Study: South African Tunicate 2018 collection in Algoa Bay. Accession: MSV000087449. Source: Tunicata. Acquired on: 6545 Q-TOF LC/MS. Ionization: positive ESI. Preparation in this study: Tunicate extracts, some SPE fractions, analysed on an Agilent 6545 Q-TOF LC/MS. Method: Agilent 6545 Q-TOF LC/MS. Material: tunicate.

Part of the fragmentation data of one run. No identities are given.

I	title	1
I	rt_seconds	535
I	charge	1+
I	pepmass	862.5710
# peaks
862.567	735
847.598	59
846.594	37
827.591	93
826.596	77
810.599	54
803.508	38
796.613	48
184.073	1000
86.098	82
$$$$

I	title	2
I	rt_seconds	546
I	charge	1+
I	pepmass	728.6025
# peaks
728.602	1000
650.402	14
588.854	13
491.377	16
472.362	14
384.267	19
383.245	37
184.073	130
169.080	26
104.106	210
$$$$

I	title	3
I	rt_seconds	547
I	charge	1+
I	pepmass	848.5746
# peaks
848.573	412
831.572	47
830.567	35
790.514	33
789.498	35
666.514	29
665.513	28
524.306	23
185.077	25
184.073	1000
$$$$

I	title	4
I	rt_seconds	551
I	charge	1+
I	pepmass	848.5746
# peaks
848.572	647
832.582	129
831.573	40
830.568	99
818.559	68
792.505	40
790.503	66
789.504	139
665.506	40
184.073	1000
$$$$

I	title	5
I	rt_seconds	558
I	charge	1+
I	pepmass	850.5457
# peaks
668.473	73
667.524	36
667.469	102
196.073	16
185.077	59
184.073	1000
166.061	43
146.982	97
104.106	17
86.096	111
$$$$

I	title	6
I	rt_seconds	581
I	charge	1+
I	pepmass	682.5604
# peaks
682.560	1000
472.320	178
382.314	150
363.307	132
355.239	121
175.146	100
144.100	129
133.099	151
133.083	166
69.069	168
$$$$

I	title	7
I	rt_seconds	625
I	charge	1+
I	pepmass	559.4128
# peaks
212.156	556
211.149	409
206.198	416
159.080	558
155.097	508
149.094	839
133.102	1000
122.103	453
121.099	463
109.064	482
$$$$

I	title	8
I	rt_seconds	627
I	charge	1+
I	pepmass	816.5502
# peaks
147.067	418
133.100	333
131.083	382
123.113	524
111.116	341
109.063	584
95.084	564
86.095	1000
83.083	564
67.055	459
$$$$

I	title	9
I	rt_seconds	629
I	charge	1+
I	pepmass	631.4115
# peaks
631.408	1000
587.396	91
436.215	74
305.211	45
303.228	134
297.256	55
283.256	53
257.223	89
181.119	57
79.054	61
$$$$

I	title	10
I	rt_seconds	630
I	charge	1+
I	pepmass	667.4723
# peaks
345.224	897
203.179	1000
201.126	1000
169.097	720
143.084	846
142.076	842
133.100	895
133.063	758
121.101	894
57.070	861
$$$$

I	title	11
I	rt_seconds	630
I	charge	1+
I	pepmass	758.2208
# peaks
758.221	304
504.104	337
431.083	238
430.092	259
429.087	246
341.016	216
282.057	299
281.050	1000
221.084	262
73.047	202
$$$$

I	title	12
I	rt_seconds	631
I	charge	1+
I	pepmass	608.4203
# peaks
593.399	738
428.234	824
417.279	937
343.206	830
325.194	845
261.165	1000
233.129	832
205.154	830
149.094	726
95.084	947
$$$$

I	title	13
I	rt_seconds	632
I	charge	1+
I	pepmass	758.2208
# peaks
758.218	412
505.101	223
504.109	273
503.107	555
429.090	432
415.036	202
355.070	343
281.050	1000
221.085	274
73.046	196
$$$$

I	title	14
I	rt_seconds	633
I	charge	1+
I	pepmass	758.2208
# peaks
758.220	537
505.104	320
504.109	258
503.111	281
431.086	189
430.088	152
429.088	366
283.051	274
281.050	1000
73.046	247
$$$$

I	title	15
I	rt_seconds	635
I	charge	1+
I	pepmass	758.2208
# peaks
758.223	272
504.105	246
503.106	535
430.089	221
429.089	472
415.038	223
355.069	216
283.046	180
282.052	417
281.051	1000
$$$$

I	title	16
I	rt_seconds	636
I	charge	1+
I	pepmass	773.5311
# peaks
348.220	215
347.220	1000
319.228	186
198.078	222
129.070	408
123.077	157
83.084	278
77.040	235
73.046	315
69.069	322
$$$$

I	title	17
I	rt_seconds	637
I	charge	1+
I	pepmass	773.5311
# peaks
773.534	1000
599.345	50
576.464	41
400.200	105
389.692	58
371.151	34
371.092	55
355.277	144
355.068	71
347.215	103
$$$$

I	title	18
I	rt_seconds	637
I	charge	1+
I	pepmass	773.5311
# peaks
758.552	141
431.291	828
402.254	698
401.282	217
347.221	817
223.062	680
195.078	851
97.100	1000
85.027	408
71.087	544
$$$$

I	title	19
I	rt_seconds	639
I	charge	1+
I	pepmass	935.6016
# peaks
633.367	307
523.335	714
517.325	631
391.335	630
366.213	398
364.216	614
353.173	612
241.118	540
131.068	551
105.070	1000
$$$$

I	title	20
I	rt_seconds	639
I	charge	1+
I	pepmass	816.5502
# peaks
816.554	1000
801.582	429
633.499	556
466.318	470
444.258	583
374.289	438
252.202	684
233.187	680
175.147	687
56.048	827
$$$$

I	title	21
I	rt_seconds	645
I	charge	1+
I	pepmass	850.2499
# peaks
446.119	303
445.118	381
429.088	242
374.098	289
372.096	260
371.101	1000
356.071	291
355.068	765
297.081	203
224.062	224
$$$$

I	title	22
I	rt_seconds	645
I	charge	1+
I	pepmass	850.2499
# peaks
429.089	313
357.070	463
356.068	429
355.069	943
341.015	445
281.049	732
267.997	348
266.997	625
225.059	356
73.047	1000
$$$$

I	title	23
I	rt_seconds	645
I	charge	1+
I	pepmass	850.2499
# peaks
355.068	128
326.966	132
281.051	119
267.998	114
266.997	1000
207.033	139
147.065	237
75.042	130
74.048	257
73.047	672
$$$$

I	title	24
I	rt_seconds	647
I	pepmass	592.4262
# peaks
333.221	380
251.786	316
207.118	480
174.100	574
158.108	810
109.063	1000
97.098	379
95.081	771
85.066	408
$$$$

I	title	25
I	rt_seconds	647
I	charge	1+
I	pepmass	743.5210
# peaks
743.519	1000
679.471	121
435.281	144
371.100	140
367.226	170
204.179	171
195.134	266
169.124	173
123.115	120
119.085	195
$$$$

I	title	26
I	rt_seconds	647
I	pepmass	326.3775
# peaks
326.378	1000
296.162	20
247.143	107
155.083	153
131.076	119
$$$$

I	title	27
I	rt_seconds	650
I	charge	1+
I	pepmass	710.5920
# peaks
710.591	1000
677.526	83
407.330	46
305.210	70
264.205	9
239.235	138
236.146	117
200.125	146
184.073	91
71.084	190
$$$$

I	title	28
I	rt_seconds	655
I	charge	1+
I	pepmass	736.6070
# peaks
736.612	461
482.379	520
475.380	450
473.367	538
383.326	601
236.148	1000
184.073	492
93.068	473
91.052	670
60.080	630
$$$$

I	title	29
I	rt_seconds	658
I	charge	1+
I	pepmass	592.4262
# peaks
315.275	698
283.265	695
245.132	757
182.108	771
157.100	708
147.116	675
119.086	717
99.080	763
71.050	1000
57.069	742
$$$$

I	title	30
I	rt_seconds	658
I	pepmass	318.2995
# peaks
318.298	1000
256.262	424
225.164	156
127.076	226
$$$$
